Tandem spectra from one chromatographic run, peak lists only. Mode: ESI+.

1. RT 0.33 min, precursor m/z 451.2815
TOP (> 70 %) at m/z 195.037,299.122,391.147,413.027.
HIGH (30–70 %) at m/z 116.969,227.111,306.092,391.043,433.030,433.150.

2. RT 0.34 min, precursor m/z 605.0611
TOP (> 70 %) at m/z 413.022.
HIGH (30–70 %) at m/z 509.011.
MID (10–30 %) at m/z 328.934,411.712,490.996.
LOW (≤ 10 %) at m/z 301.116,431.032,530.179,587.213,603.325.

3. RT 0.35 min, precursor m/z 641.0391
TOP (> 70 %) at m/z 587.051.
HIGH (30–70 %) at m/z 411.032,605.062.
MID (10–30 %) at m/z 623.037.
LOW (≤ 10 %) at m/z 299.102,308.929,411.056,484.941,605.038.

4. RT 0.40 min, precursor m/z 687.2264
TOP (> 70 %) at m/z 483.132,588.929,627.037,669.222.
HIGH (30–70 %) at m/z 260.924,300.948,424.931,465.128,522.903,569.181.

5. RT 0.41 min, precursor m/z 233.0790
TOP (> 70 %) at m/z 233.077.
MID (10–30 %) at m/z 150.977.
LOW (≤ 10 %) at m/z 189.136.

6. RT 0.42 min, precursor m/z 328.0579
TOP (> 70 %) at m/z 328.057.
LOW (≤ 10 %) at m/z 162.900,287.056.

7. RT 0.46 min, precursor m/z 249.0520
TOP (> 70 %) at m/z 129.084.
HIGH (30–70 %) at m/z 136.073,189.105,230.841.
MID (10–30 %) at m/z 157.108,165.065.

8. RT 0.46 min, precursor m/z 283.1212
TOP (> 70 %) at m/z 181.086.
HIGH (30–70 %) at m/z 223.096.
MID (10–30 %) at m/z 114.960,265.147,283.120.
LOW (≤ 10 %) at m/z 119.057,139.038,163.075,223.117,227.082.

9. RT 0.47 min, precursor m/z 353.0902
TOP (> 70 %) at m/z 353.086.
HIGH (30–70 %) at m/z 232.984,270.945,293.002.
MID (10–30 %) at m/z 146.877,262.086.

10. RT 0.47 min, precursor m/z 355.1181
TOP (> 70 %) at m/z 355.114.
MID (10–30 %) at m/z 294.990,338.090.
LOW (≤ 10 %) at m/z 86.062,142.079,178.991,251.026,309.001,337.272.

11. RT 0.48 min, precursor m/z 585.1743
TOP (> 70 %) at m/z 585.174.
MID (10–30 %) at m/z 381.086.
LOW (≤ 10 %) at m/z 195.036,297.121,355.065,380.069,381.109,423.102,458.130,463.226.

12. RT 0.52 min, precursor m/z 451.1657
TOP (> 70 %) at m/z 451.166.
MID (10–30 %) at m/z 331.134,390.967,395.099,433.148.
LOW (≤ 10 %) at m/z 175.016,195.035,377.085,377.109,387.192.

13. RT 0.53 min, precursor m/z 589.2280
TOP (> 70 %) at m/z 589.231.
HIGH (30–70 %) at m/z 395.074.
MID (10–30 %) at m/z 201.044,571.211.
LOW (≤ 10 %) at m/z 195.035,289.108,297.126,408.151,485.094,527.063.

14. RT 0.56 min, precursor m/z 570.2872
TOP (> 70 %) at m/z 195.036.
HIGH (30–70 %) at m/z 570.287.
MID (10–30 %) at m/z 116.968.

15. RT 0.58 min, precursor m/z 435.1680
TOP (> 70 %) at m/z 435.170.
HIGH (30–70 %) at m/z 183.042,229.003.
MID (10–30 %) at m/z 117.011,165.032,376.259,379.108.
LOW (≤ 10 %) at m/z 147.019,159.021,198.991.

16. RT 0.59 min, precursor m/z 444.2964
TOP (> 70 %) at m/z 376.257,444.299.
MID (10–30 %) at m/z 69.049,346.016,376.280,377.263,383.964,384.122.
LOW (≤ 10 %) at m/z 191.123,302.186.

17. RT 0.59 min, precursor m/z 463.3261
TOP (> 70 %) at m/z 376.258,463.327.
MID (10–30 %) at m/z 376.286.
LOW (≤ 10 %) at m/z 88.079,269.136,375.066,399.321,444.992,446.129.

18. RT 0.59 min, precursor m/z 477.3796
TOP (> 70 %) at m/z 477.378.
HIGH (30–70 %) at m/z 102.128,376.259.
MID (10–30 %) at m/z 417.154,417.213.
LOW (≤ 10 %) at m/z 60.083,102.095,195.035,373.088.

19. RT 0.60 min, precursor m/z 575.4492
TOP (> 70 %) at m/z 575.450.
HIGH (30–70 %) at m/z 142.159,200.201.
MID (10–30 %) at m/z 376.260.
LOW (≤ 10 %) at m/z 381.280,474.118,474.170,515.098,515.264,530.200.

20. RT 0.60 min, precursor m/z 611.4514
TOP (> 70 %) at m/z 611.450.
HIGH (30–70 %) at m/z 219.174,376.261.
LOW (≤ 10 %) at m/z 236.171,609.510,609.521.

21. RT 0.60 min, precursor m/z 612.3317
TOP (> 70 %) at m/z 237.083.
HIGH (30–70 %) at m/z 195.035.
MID (10–30 %) at m/z 612.332.
LOW (≤ 10 %) at m/z 116.968,134.981,219.181,376.265.

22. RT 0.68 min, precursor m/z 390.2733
TOP (> 70 %) at m/z 195.036,196.039.
HIGH (30–70 %) at m/z 116.968,372.059.
MID (10–30 %) at m/z 117.971,390.275.
LOW (≤ 10 %) at m/z 134.980,152.989.

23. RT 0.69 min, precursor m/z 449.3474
TOP (> 70 %) at m/z 449.350.
HIGH (30–70 %) at m/z 376.263.
MID (10–30 %) at m/z 74.099,195.035,293.198,303.192,377.260,393.107.
LOW (≤ 10 %) at m/z 116.968,431.255.

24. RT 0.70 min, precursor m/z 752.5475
TOP (> 70 %) at m/z 376.259,377.263.

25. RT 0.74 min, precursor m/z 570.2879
TOP (> 70 %) at m/z 195.036,570.286.
MID (10–30 %) at m/z 116.969.

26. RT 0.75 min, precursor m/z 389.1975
TOP (> 70 %) at m/z 195.036.
HIGH (30–70 %) at m/z 116.969.
MID (10–30 %) at m/z 371.053.
LOW (≤ 10 %) at m/z 134.979.

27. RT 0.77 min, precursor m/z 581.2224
TOP (> 70 %) at m/z 195.036.
HIGH (30–70 %) at m/z 581.223.
MID (10–30 %) at m/z 116.968.
LOW (≤ 10 %) at m/z 295.108.

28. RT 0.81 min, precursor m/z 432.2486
TOP (> 70 %) at m/z 331.133,387.193,391.167,432.251.
HIGH (30–70 %) at m/z 195.037,238.088.
MID (10–30 %) at m/z 175.015,196.038,237.085,390.974.

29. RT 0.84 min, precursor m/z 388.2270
TOP (> 70 %) at m/z 388.227.
MID (10–30 %) at m/z 332.133,371.195.
LOW (≤ 10 %) at m/z 72.084,175.012,195.034,207.084,315.132,331.129,371.232.

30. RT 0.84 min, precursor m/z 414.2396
TOP (> 70 %) at m/z 414.239.
HIGH (30–70 %) at m/z 313.125.
MID (10–30 %) at m/z 369.176.
LOW (≤ 10 %) at m/z 83.050,232.992,252.000,292.995,293.009,294.001,369.190.

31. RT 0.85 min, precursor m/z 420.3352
TOP (> 70 %) at m/z 420.330.
HIGH (30–70 %) at m/z 135.119,191.182,195.125,325.045.
MID (10–30 %) at m/z 133.082,151.107,194.087,195.119,254.108.

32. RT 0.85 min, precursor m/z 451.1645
TOP (> 70 %) at m/z 451.163.
MID (10–30 %) at m/z 175.015,275.066,331.131,377.092,387.195,395.099,433.156.
LOW (≤ 10 %) at m/z 377.122,390.975.

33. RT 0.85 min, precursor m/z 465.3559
TOP (> 70 %) at m/z 429.336,448.212.
HIGH (30–70 %) at m/z 447.351,465.355.
MID (10–30 %) at m/z 59.066,349.102,401.318,405.165,411.320.
LOW (≤ 10 %) at m/z 405.154.

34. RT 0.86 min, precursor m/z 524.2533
TOP (> 70 %) at m/z 451.163.
MID (10–30 %) at m/z 331.129,395.102.
LOW (≤ 10 %) at m/z 377.092,387.194,433.156,507.224,524.253.

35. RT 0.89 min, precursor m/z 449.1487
TOP (> 70 %) at m/z 393.088.
HIGH (30–70 %) at m/z 337.022,449.146.
MID (10–30 %) at m/z 255.002.
LOW (≤ 10 %) at m/z 387.038,391.846.

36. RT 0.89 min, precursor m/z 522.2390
TOP (> 70 %) at m/z 449.147.
HIGH (30–70 %) at m/z 393.087.
MID (10–30 %) at m/z 337.024,466.167,522.236.
LOW (≤ 10 %) at m/z 195.037,260.995,505.206.

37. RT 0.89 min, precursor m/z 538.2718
TOP (> 70 %) at m/z 195.037.
HIGH (30–70 %) at m/z 451.178,493.208.
MID (10–30 %) at m/z 196.037,331.127,377.087,387.191,395.112,451.158,461.168.

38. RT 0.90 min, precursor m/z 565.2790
TOP (> 70 %) at m/z 371.054.
HIGH (30–70 %) at m/z 565.280.
MID (10–30 %) at m/z 195.036,329.007.
LOW (≤ 10 %) at m/z 59.064,116.969,268.950,310.995,509.219.

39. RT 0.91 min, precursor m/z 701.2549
TOP (> 70 %) at m/z 195.035,701.256.
MID (10–30 %) at m/z 645.193.
LOW (≤ 10 %) at m/z 116.968,395.103,451.164,645.224.

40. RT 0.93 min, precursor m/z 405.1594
TOP (> 70 %) at m/z 349.096.
HIGH (30–70 %) at m/z 405.157.
MID (10–30 %) at m/z 175.016,293.035.
LOW (≤ 10 %) at m/z 57.075,119.027,195.040,211.033.

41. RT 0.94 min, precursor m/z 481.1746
TOP (> 70 %) at m/z 481.174.
HIGH (30–70 %) at m/z 425.109.
MID (10–30 %) at m/z 195.041.
LOW (≤ 10 %) at m/z 83.051,181.026,313.121,331.128,369.052,369.190,423.772.

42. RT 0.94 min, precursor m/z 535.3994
TOP (> 70 %) at m/z 535.401.
HIGH (30–70 %) at m/z 389.270,499.373,517.379.
MID (10–30 %) at m/z 195.038,391.281,434.194,481.377,518.217,518.243.

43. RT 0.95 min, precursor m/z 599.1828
TOP (> 70 %) at m/z 195.036.
HIGH (30–70 %) at m/z 599.184.
MID (10–30 %) at m/z 116.967.

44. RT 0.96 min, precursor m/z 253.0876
TOP (> 70 %) at m/z 116.969,195.036.
HIGH (30–70 %) at m/z 59.065.
LOW (≤ 10 %) at m/z 114.951,134.979,152.989,253.088.

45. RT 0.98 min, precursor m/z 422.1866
TOP (> 70 %) at m/z 349.094,405.160.
MID (10–30 %) at m/z 175.016,293.035,422.184.
LOW (≤ 10 %) at m/z 349.119.

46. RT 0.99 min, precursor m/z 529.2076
TOP (> 70 %) at m/z 473.144.
HIGH (30–70 %) at m/z 409.169,529.208.
MID (10–30 %) at m/z 473.160,473.182.

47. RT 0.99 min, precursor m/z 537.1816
TOP (> 70 %) at m/z 195.036.
HIGH (30–70 %) at m/z 116.969.
LOW (≤ 10 %) at m/z 134.981,181.026,425.103,481.170.

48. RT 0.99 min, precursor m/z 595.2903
TOP (> 70 %) at m/z 595.286.
HIGH (30–70 %) at m/z 401.191.
MID (10–30 %) at m/z 539.236.
LOW (≤ 10 %) at m/z 59.065,59.078.

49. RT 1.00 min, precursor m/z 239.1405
TOP (> 70 %) at m/z 197.092,239.139.
MID (10–30 %) at m/z 105.037,116.969,127.046,128.035,155.059,163.073,170.081,198.204.

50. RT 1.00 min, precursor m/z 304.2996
TOP (> 70 %) at m/z 304.298.
MID (10–30 %) at m/z 91.056,212.237.
LOW (≤ 10 %) at m/z 58.072,69.072,88.077,111.127,113.061,256.260,287.197.

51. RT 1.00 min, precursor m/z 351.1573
TOP (> 70 %) at m/z 277.086.
HIGH (30–70 %) at m/z 193.065,233.056,259.074.
MID (10–30 %) at m/z 133.028,221.095,249.091,277.106,351.153.
LOW (≤ 10 %) at m/z 295.096.

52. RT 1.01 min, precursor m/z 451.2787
TOP (> 70 %) at m/z 395.102.
HIGH (30–70 %) at m/z 175.014,331.133.
MID (10–30 %) at m/z 275.070,321.026,339.039,377.099,387.188,390.975,433.152.

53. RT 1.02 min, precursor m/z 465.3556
TOP (> 70 %) at m/z 465.353.
HIGH (30–70 %) at m/z 349.101,405.160,411.326,429.328,447.351.
MID (10–30 %) at m/z 59.069,195.031.
LOW (≤ 10 %) at m/z 116.972,293.036.

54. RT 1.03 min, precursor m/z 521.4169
TOP (> 70 %) at m/z 504.235.
HIGH (30–70 %) at m/z 521.423.
MID (10–30 %) at m/z 347.296,448.170,503.406.
LOW (≤ 10 %) at m/z 195.036,215.180,217.097,354.194,480.306.

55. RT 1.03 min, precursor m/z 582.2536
TOP (> 70 %) at m/z 388.227.
MID (10–30 %) at m/z 582.254.
LOW (≤ 10 %) at m/z 425.118,481.183.

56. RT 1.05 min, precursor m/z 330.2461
TOP (> 70 %) at m/z 313.144,313.219.
HIGH (30–70 %) at m/z 91.055,149.023,205.088,330.245.
MID (10–30 %) at m/z 147.119,193.196,295.222.
LOW (≤ 10 %) at m/z 217.194.

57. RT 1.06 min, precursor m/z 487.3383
TOP (> 70 %) at m/z 487.331.
HIGH (30–70 %) at m/z 324.914,427.009.
MID (10–30 %) at m/z 232.985,281.249.
LOW (≤ 10 %) at m/z 232.991.

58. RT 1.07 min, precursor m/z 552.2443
TOP (> 70 %) at m/z 195.036.
HIGH (30–70 %) at m/z 358.216.
MID (10–30 %) at m/z 116.968,552.244.

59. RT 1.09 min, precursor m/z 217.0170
TOP (> 70 %) at m/z 217.017.
MID (10–30 %) at m/z 98.977,158.010.

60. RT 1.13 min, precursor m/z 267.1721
TOP (> 70 %) at m/z 98.986.
MID (10–30 %) at m/z 155.046,211.110,267.170.
LOW (≤ 10 %) at m/z 80.976,225.099,225.143.

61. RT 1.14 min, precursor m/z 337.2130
TOP (> 70 %) at m/z 59.064,337.216.
HIGH (30–70 %) at m/z 216.948.
MID (10–30 %) at m/z 59.075,84.083,172.937,201.048,214.964,230.925,279.087.

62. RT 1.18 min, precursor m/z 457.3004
TOP (> 70 %) at m/z 457.294.
MID (10–30 %) at m/z 59.064,396.989.
LOW (≤ 10 %) at m/z 156.140,397.022.

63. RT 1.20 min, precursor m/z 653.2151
TOP (> 70 %) at m/z 653.211.
MID (10–30 %) at m/z 59.068,184.072.
LOW (≤ 10 %) at m/z 59.062.

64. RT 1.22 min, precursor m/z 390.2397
TOP (> 70 %) at m/z 195.036,196.040.
HIGH (30–70 %) at m/z 116.969,372.057,390.240.
MID (10–30 %) at m/z 117.971,306.182.
LOW (≤ 10 %) at m/z 57.074,134.978,152.991.

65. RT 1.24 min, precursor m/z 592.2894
TOP (> 70 %) at m/z 575.233,592.288.
MID (10–30 %) at m/z 104.108,532.278,533.247,542.320.
LOW (≤ 10 %) at m/z 204.042,368.060,369.064,476.232.

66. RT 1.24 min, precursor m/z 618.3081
TOP (> 70 %) at m/z 618.306.
MID (10–30 %) at m/z 558.283.
LOW (≤ 10 %) at m/z 104.109,281.002,319.196,455.189,487.166,499.205,502.260,577.310.

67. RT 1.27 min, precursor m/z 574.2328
TOP (> 70 %) at m/z 574.234.
MID (10–30 %) at m/z 176.011,204.041,368.064.
LOW (≤ 10 %) at m/z 83.051,135.020,184.074,195.028,228.043,353.191.

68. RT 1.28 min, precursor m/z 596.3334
TOP (> 70 %) at m/z 596.334.
HIGH (30–70 %) at m/z 184.073.
MID (10–30 %) at m/z 550.168.
LOW (≤ 10 %) at m/z 124.999,244.037,353.189,402.193,465.186,550.312,566.273.

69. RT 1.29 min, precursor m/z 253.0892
TOP (> 70 %) at m/z 116.968,195.036.
HIGH (30–70 %) at m/z 59.064.
LOW (≤ 10 %) at m/z 88.939,114.954,134.979,253.089.

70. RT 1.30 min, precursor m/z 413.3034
TOP (> 70 %) at m/z 413.303.
HIGH (30–70 %) at m/z 232.987,293.004.
MID (10–30 %) at m/z 148.893,250.999.
LOW (≤ 10 %) at m/z 184.070,217.017,311.011,353.065,353.278.

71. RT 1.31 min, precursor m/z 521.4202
TOP (> 70 %) at m/z 184.073.
HIGH (30–70 %) at m/z 503.330.
MID (10–30 %) at m/z 104.108,185.076.
LOW (≤ 10 %) at m/z 86.099,105.110,125.000,519.699.

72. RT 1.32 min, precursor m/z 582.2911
TOP (> 70 %) at m/z 582.297.
MID (10–30 %) at m/z 343.170,523.222.
LOW (≤ 10 %) at m/z 104.115,343.192,343.199,388.223,479.189,523.196,526.264.

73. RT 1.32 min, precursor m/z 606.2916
TOP (> 70 %) at m/z 606.295.
MID (10–30 %) at m/z 104.107,184.079,412.042,412.216,455.182,547.226,548.324.
LOW (≤ 10 %) at m/z 217.020,548.310.

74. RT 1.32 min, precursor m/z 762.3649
TOP (> 70 %) at m/z 568.341.
MID (10–30 %) at m/z 184.075,762.360.
LOW (≤ 10 %) at m/z 520.335,550.329,659.138.

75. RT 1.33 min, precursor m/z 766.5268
TOP (> 70 %) at m/z 766.526.
HIGH (30–70 %) at m/z 572.336.
MID (10–30 %) at m/z 184.074.
LOW (≤ 10 %) at m/z 104.104,133.084,247.229,291.230,572.392,705.465,749.498.

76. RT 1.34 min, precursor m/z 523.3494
TOP (> 70 %) at m/z 523.348.
HIGH (30–70 %) at m/z 184.073.
MID (10–30 %) at m/z 185.076,520.322.
LOW (≤ 10 %) at m/z 104.107,125.000,186.077,502.328,502.353,505.333.

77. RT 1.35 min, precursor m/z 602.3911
TOP (> 70 %) at m/z 544.341.
MID (10–30 %) at m/z 184.072,526.335,602.395.
LOW (≤ 10 %) at m/z 104.107,542.203,542.310.

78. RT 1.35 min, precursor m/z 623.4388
TOP (> 70 %) at m/z 623.441.
MID (10–30 %) at m/z 104.107.
LOW (≤ 10 %) at m/z 60.084,184.074,371.056,562.192,563.292,605.441,621.337.

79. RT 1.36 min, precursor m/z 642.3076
TOP (> 70 %) at m/z 642.309.
HIGH (30–70 %) at m/z 582.291.
MID (10–30 %) at m/z 526.257.
LOW (≤ 10 %) at m/z 104.110,162.945,296.058,343.194,479.179,523.221.

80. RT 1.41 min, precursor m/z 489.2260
TOP (> 70 %) at m/z 59.064,489.227.
MID (10–30 %) at m/z 195.037.

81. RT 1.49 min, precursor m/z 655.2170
TOP (> 70 %) at m/z 427.013,655.224.
MID (10–30 %) at m/z 232.984,324.906.
LOW (≤ 10 %) at m/z 445.025,449.130,515.819,576.986,595.266,597.284.

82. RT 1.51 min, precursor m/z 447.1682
TOP (> 70 %) at m/z 447.168.
MID (10–30 %) at m/z 195.040,253.091,259.033,429.335.
LOW (≤ 10 %) at m/z 259.016,335.044,391.108,391.120,406.115.

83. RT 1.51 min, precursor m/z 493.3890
TOP (> 70 %) at m/z 493.384.
HIGH (30–70 %) at m/z 433.157.
MID (10–30 %) at m/z 195.038.
LOW (≤ 10 %) at m/z 59.061,217.011.

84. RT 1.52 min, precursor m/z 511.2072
TOP (> 70 %) at m/z 511.201.
HIGH (30–70 %) at m/z 317.180.
MID (10–30 %) at m/z 232.982,390.958,390.983.
LOW (≤ 10 %) at m/z 335.191.

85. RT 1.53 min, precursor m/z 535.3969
TOP (> 70 %) at m/z 535.399.
HIGH (30–70 %) at m/z 339.251,476.221.
MID (10–30 %) at m/z 475.165.
LOW (≤ 10 %) at m/z 104.113,162.944,195.034,196.040,283.189,317.183.

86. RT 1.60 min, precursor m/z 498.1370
TOP (> 70 %) at m/z 184.072.
HIGH (30–70 %) at m/z 479.336.
MID (10–30 %) at m/z 104.108,185.077,480.337.
LOW (≤ 10 %) at m/z 105.111,125.001,313.268,495.794,496.339.

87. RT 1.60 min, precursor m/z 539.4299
TOP (> 70 %) at m/z 521.419.
HIGH (30–70 %) at m/z 503.409,539.431.
MID (10–30 %) at m/z 379.291,391.357,485.395.
LOW (≤ 10 %) at m/z 405.367,467.386,504.417,522.422.

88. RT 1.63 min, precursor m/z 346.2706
TOP (> 70 %) at m/z 302.035,346.266.
HIGH (30–70 %) at m/z 284.017.
MID (10–30 %) at m/z 258.044,300.018.
LOW (≤ 10 %) at m/z 75.027.

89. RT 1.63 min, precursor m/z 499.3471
TOP (> 70 %) at m/z 499.348.
MID (10–30 %) at m/z 184.073,481.336.
LOW (≤ 10 %) at m/z 104.109,105.111,185.078,186.078,187.080,250.985,457.154.

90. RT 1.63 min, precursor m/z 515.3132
TOP (> 70 %) at m/z 515.313.
MID (10–30 %) at m/z 104.108,478.330.
LOW (≤ 10 %) at m/z 162.948,184.073,313.273,419.189,431.191,478.263,485.778.

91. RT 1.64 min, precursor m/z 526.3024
TOP (> 70 %) at m/z 526.302.
HIGH (30–70 %) at m/z 184.073,466.145.
MID (10–30 %) at m/z 104.114,449.191,483.272.
LOW (≤ 10 %) at m/z 104.106,262.082,485.289,509.393.

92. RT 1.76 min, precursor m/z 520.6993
TOP (> 70 %) at m/z 184.074.
HIGH (30–70 %) at m/z 461.256.
MID (10–30 %) at m/z 104.109,484.385,502.330,502.390,502.403.
LOW (≤ 10 %) at m/z 460.251,504.340,518.691.

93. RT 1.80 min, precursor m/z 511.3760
TOP (> 70 %) at m/z 184.072.
MID (10–30 %) at m/z 185.076.
LOW (≤ 10 %) at m/z 86.099,125.001,493.347,509.759.

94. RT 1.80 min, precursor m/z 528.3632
TOP (> 70 %) at m/z 528.362.
HIGH (30–70 %) at m/z 469.286.
MID (10–30 %) at m/z 184.072,339.295.
LOW (≤ 10 %) at m/z 86.098,104.108,161.016,425.267,469.328,487.315.

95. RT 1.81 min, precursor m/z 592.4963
TOP (> 70 %) at m/z 279.231,557.457.
MID (10–30 %) at m/z 277.217,435.169,437.177,491.231,532.329,539.443,575.466.
LOW (≤ 10 %) at m/z 461.370.

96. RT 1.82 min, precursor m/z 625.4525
TOP (> 70 %) at m/z 625.451.
MID (10–30 %) at m/z 104.108.
LOW (≤ 10 %) at m/z 184.075,195.036,237.084,431.104,528.324,537.201,565.116,607.290.

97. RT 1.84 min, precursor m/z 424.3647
TOP (> 70 %) at m/z 407.339.
HIGH (30–70 %) at m/z 424.361.
MID (10–30 %) at m/z 149.024,239.147,304.217,323.195,407.253.
LOW (≤ 10 %) at m/z 133.083,230.253,323.179.

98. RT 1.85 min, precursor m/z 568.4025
TOP (> 70 %) at m/z 510.359.
HIGH (30–70 %) at m/z 184.074.
MID (10–30 %) at m/z 373.236,374.241,492.339,508.301,508.336,509.265.
LOW (≤ 10 %) at m/z 373.273,508.269.

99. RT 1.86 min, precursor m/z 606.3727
TOP (> 70 %) at m/z 606.379.
HIGH (30–70 %) at m/z 184.075,217.017.
MID (10–30 %) at m/z 218.022,411.049,412.055,433.155,465.176.
LOW (≤ 10 %) at m/z 387.200,409.117.

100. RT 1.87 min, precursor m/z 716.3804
TOP (> 70 %) at m/z 522.354.
MID (10–30 %) at m/z 195.037.
LOW (≤ 10 %) at m/z 184.073,504.341.

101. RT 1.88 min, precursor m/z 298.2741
TOP (> 70 %) at m/z 298.272.
MID (10–30 %) at m/z 256.980.
LOW (≤ 10 %) at m/z 116.970,153.140,256.957.

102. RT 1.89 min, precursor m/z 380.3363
TOP (> 70 %) at m/z 320.198.
HIGH (30–70 %) at m/z 363.312.
MID (10–30 %) at m/z 319.193.
LOW (≤ 10 %) at m/z 149.025,195.040,195.122,320.225,338.209,380.338.

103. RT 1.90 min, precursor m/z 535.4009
TOP (> 70 %) at m/z 535.399.
MID (10–30 %) at m/z 255.161,377.094,475.210.
LOW (≤ 10 %) at m/z 104.109,184.076,240.096,255.183,477.173,504.358.

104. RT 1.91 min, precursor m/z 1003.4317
TOP (> 70 %) at m/z 1003.440.
HIGH (30–70 %) at m/z 457.152,513.212,667.145.
LOW (≤ 10 %) at m/z 615.454,685.142,685.159,723.222,947.390.

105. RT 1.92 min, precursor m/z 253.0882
TOP (> 70 %) at m/z 116.969,195.036.
HIGH (30–70 %) at m/z 59.064.
LOW (≤ 10 %) at m/z 88.939,114.955,134.979.

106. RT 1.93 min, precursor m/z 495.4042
TOP (> 70 %) at m/z 435.171.
HIGH (30–70 %) at m/z 477.393,495.399.
MID (10–30 %) at m/z 183.040,229.002,441.375,459.382,477.182,477.426.
LOW (≤ 10 %) at m/z 379.105.

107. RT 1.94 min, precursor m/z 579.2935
TOP (> 70 %) at m/z 579.302.
MID (10–30 %) at m/z 355.218.
LOW (≤ 10 %) at m/z 59.064,217.013,335.180,385.228,391.019,465.183,519.145,549.313.

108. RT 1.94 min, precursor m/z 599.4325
TOP (> 70 %) at m/z 319.195.
HIGH (30–70 %) at m/z 599.437.
LOW (≤ 10 %) at m/z 104.110,163.103,219.174,318.199,337.208,526.282,581.279.

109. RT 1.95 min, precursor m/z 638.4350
TOP (> 70 %) at m/z 638.436.
MID (10–30 %) at m/z 184.072.
LOW (≤ 10 %) at m/z 541.325,548.309,549.312,558.319,582.199,582.233,594.311,620.278.

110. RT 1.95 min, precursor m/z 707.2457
TOP (> 70 %) at m/z 457.151,707.245.
HIGH (30–70 %) at m/z 427.011,513.215.
LOW (≤ 10 %) at m/z 217.016,513.363.

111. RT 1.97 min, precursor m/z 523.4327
TOP (> 70 %) at m/z 184.074.
HIGH (30–70 %) at m/z 505.348,523.430.
MID (10–30 %) at m/z 104.109,105.111,185.078,505.426.
LOW (≤ 10 %) at m/z 125.001,340.289,521.693.

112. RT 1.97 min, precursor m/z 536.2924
TOP (> 70 %) at m/z 435.165.
HIGH (30–70 %) at m/z 229.004.
MID (10–30 %) at m/z 183.042,184.073,281.051,478.181,491.234.
LOW (≤ 10 %) at m/z 165.031,379.114,536.286.

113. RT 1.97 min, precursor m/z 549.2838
TOP (> 70 %) at m/z 549.286.
MID (10–30 %) at m/z 59.064.
LOW (≤ 10 %) at m/z 104.109,184.074,185.076,228.997,435.163,490.245,493.272,531.371.

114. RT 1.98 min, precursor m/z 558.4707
TOP (> 70 %) at m/z 281.248.
HIGH (30–70 %) at m/z 263.235,317.268,523.429.
MID (10–30 %) at m/z 207.172,245.224,299.258,417.306,532.339,540.317.

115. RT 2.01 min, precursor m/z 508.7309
TOP (> 70 %) at m/z 104.108,184.079.
HIGH (30–70 %) at m/z 125.002.
MID (10–30 %) at m/z 86.101.
LOW (≤ 10 %) at m/z 447.417.

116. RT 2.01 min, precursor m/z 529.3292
TOP (> 70 %) at m/z 529.329.
MID (10–30 %) at m/z 104.109,492.352.
LOW (≤ 10 %) at m/z 240.108,316.944,327.288,473.125,488.322,492.274,499.796.

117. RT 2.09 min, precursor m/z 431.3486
TOP (> 70 %) at m/z 237.082.
HIGH (30–70 %) at m/z 195.035.
MID (10–30 %) at m/z 116.969,431.348.
LOW (≤ 10 %) at m/z 134.981,177.027,371.211,403.359,413.347.

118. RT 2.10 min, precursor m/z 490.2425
TOP (> 70 %) at m/z 378.096.
HIGH (30–70 %) at m/z 321.028,377.091,434.156.
MID (10–30 %) at m/z 147.021,322.033,433.157.
LOW (≤ 10 %) at m/z 148.024,175.013,241.063.

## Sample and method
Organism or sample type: Homo sapiens
Sample: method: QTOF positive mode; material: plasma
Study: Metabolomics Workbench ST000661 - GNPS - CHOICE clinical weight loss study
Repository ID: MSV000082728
